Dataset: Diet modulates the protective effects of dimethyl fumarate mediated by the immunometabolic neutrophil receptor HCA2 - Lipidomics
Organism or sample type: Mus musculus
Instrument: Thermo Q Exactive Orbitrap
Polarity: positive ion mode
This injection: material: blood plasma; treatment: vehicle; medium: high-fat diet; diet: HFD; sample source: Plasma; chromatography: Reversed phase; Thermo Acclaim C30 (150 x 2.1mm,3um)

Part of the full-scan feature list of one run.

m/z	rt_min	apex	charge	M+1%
1079.587	13.34	2.2e5	1	83
865.593	13.34	2.1e5	1	63
996.592	13.34	2.1e5	-	-
1147.573	13.34	1.8e5	-	-
746.571	13.39	7.8e6	1	46
605.551	13.39	3.8e6	1	42
798.638	13.39	3.4e6	1	48
780.629	13.39	2.0e6	-	-
768.554	13.39	1.7e6	1	48
858.522	13.39	6.0e5	1	39
900.684	13.39	5.7e5	1	52
926.510	13.39	4.0e5	1	50
837.682	13.39	3.9e5	-	-
1255.078	13.39	3.3e5	-	-
912.647	13.39	2.8e5	1	33
667.528	13.44	3.0e6	1	44
641.588	13.44	1.2e6	1	47
890.666	13.44	1.1e6	1	57
790.536	13.44	9.7e5	-	-
662.573	13.44	7.5e5	1	46
1470.908	13.44	4.8e5	1	84
964.679	13.44	4.7e5	1	51
857.640	13.44	3.8e5	1	53
1492.888	13.44	3.7e5	-	-
645.546	13.44	2.9e5	1	41
793.632	13.44	2.6e5	-	-
782.633	13.44	2.2e5	-	-
792.591	13.44	1.9e5	-	-
1480.889	13.44	1.9e5	1	85
1475.934	13.44	1.8e5	1	81
824.652	13.49	4.2e6	1	48
942.697	13.49	2.5e6	1	63
1458.907	13.49	2.7e5	1	79
884.575	13.49	2.3e5	-	-
1359.852	13.49	1.9e5	1	62
1337.870	13.49	1.8e5	1	71
830.649	13.52	5.6e6	1	54
790.657	13.52	1.3e6	1	54
808.669	13.52	1.2e6	1	58
628.604	13.52	8.8e5	1	50
874.669	13.52	7.9e5	1	57
851.673	13.56	7.8e5	1	22
872.653	13.56	6.5e5	1	50
777.622	13.56	6.1e5	-	-
548.505	13.56	5.3e5	1	34
629.513	13.56	4.2e5	1	39
553.460	13.56	3.9e5	1	41
569.434	13.56	2.6e5	1	35
627.536	13.58	3.4e5	-	-
683.503	13.58	1.9e5	1	55
765.562	13.62	1.0e6	1	64
972.591	13.66	1.1e6	1	49
921.594	13.66	4.7e5	1	51
1108.567	13.66	4.6e5	1	64
761.655	13.66	3.2e5	1	53
886.594	13.66	2.4e5	1	52
873.686	13.66	2.1e5	-	-
837.117	13.66	1.9e5	-	-
904.603	13.70	4.4e6	1	53
565.568	13.70	2.8e6	1	39
587.549	13.70	1.6e6	1	43
852.648	13.70	8.8e5	1	49
810.639	13.70	7.9e5	-	-
1040.579	13.70	6.8e5	1	53
665.588	13.70	4.9e5	1	51
852.588	13.70	4.5e5	1	56
814.570	13.70	4.5e5	-	-
894.575	13.70	4.1e5	-	-
918.618	13.70	3.4e5	1	41
881.640	13.70	2.6e5	1	54
1176.554	13.70	2.6e5	1	77
864.611	13.70	2.2e5	-	-
310.311	13.70	2.0e5	-	-
782.601	13.73	4.2e5	-	-
892.543	13.73	2.6e5	-	-
796.586	13.73	1.9e5	-	-
960.532	13.73	1.9e5	-	-
831.695	13.77	1.7e6	1	54
639.572	13.77	1.0e6	1	48
853.682	13.77	4.7e5	1	52
846.637	13.81	2.0e6	1	55
804.635	13.81	1.8e6	1	45
855.623	13.81	5.3e5	1	53
764.641	13.81	5.0e5	1	58
860.578	13.81	4.4e5	1	64
868.620	13.81	3.9e5	1	61
882.560	13.81	3.8e5	1	55
782.654	13.81	3.7e5	1	57
957.628	13.81	3.0e5	1	56
1025.617	13.81	2.3e5	1	67
602.588	13.81	2.3e5	1	40
821.651	13.86	5.8e6	1	47
1492.889	13.86	5.7e6	1	84
1487.934	13.86	4.7e6	1	81
889.641	13.86	9.4e5	1	48
756.592	13.86	7.0e5	1	43
1504.383	13.86	2.8e5	1	47
730.612	13.86	2.5e5	-	-
1175.742	13.86	2.1e5	2	101
1650.847	13.86	2.1e5	1	70
